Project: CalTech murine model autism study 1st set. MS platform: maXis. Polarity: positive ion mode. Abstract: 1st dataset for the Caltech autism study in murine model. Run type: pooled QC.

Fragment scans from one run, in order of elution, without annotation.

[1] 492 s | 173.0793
strong (>30%): 173.0773
medium (5-30%): 97.9413 116.9670 129.0369 130.9341 131.9286 137.9710 153.9615 154.9841 170.9661

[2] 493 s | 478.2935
strong (>30%): 337.2649 338.2766 460.2813 478.2957
medium (5-30%): 245.9470 256.9854 285.0165 299.0226 301.0393 306.2858 422.0771 437.3392 461.2854 474.9049

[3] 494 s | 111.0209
strong (>30%): 87.0037 88.0042 97.0091 98.0203 99.0131 109.0221
medium (5-30%): 79.0002 82.9958 88.0235 93.0004 96.0149 106.0150 107.0118 111.0213

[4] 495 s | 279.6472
strong (>30%): 80.9464 95.0854 104.1080 156.8958 159.0438 180.9554 184.0697 192.9117 209.0372 210.9738 219.0392 232.9702 244.9807 272.1273

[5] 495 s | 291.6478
strong (>30%): 154.9432 180.9505 181.0345 184.0728 228.9811 230.9838 236.9357 240.0995 266.9527
medium (5-30%): 131.0052 172.9541 203.0758 264.1096 270.9254

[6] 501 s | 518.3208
strong (>30%): 146.9848 518.3245
medium (5-30%): 136.0563 181.9473 231.0703 245.9875 313.2717 314.2739 411.0208 432.0970 459.2398 460.2420 465.7038 515.5834

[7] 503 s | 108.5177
strong (>30%): 78.0002 86.0053 87.0041 96.0082 99.9463
medium (5-30%): 88.0024

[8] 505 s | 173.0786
strong (>30%): 173.0791
medium (5-30%): 84.9615 131.0642 132.9605 133.0657 133.9308 148.9285 149.9413 150.0172 150.9692 154.9701 167.9495
weak (<5%): 155.9744

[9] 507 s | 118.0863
strong (>30%): 118.0885
medium (5-30%): 76.9337

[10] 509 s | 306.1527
strong (>30%): 104.1079 256.9520 262.9084 272.9992 276.8282 277.1502 287.1440
medium (5-30%): 112.9908 167.0447 202.0997 258.0121 258.0331 268.1534 295.1600

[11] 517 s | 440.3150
strong (>30%): 75.0457 397.2755 438.3010 440.3096
medium (5-30%): 266.2799 267.2923 279.2321 320.2012 378.9519 389.7095 397.0439 398.2871 422.3116 438.2198

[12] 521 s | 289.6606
strong (>30%): 86.0975 95.0867 184.0759 196.9452 214.9417 237.9961 240.1020 240.9508 252.9540 256.0041 258.1004 268.9592 274.0038 284.0300
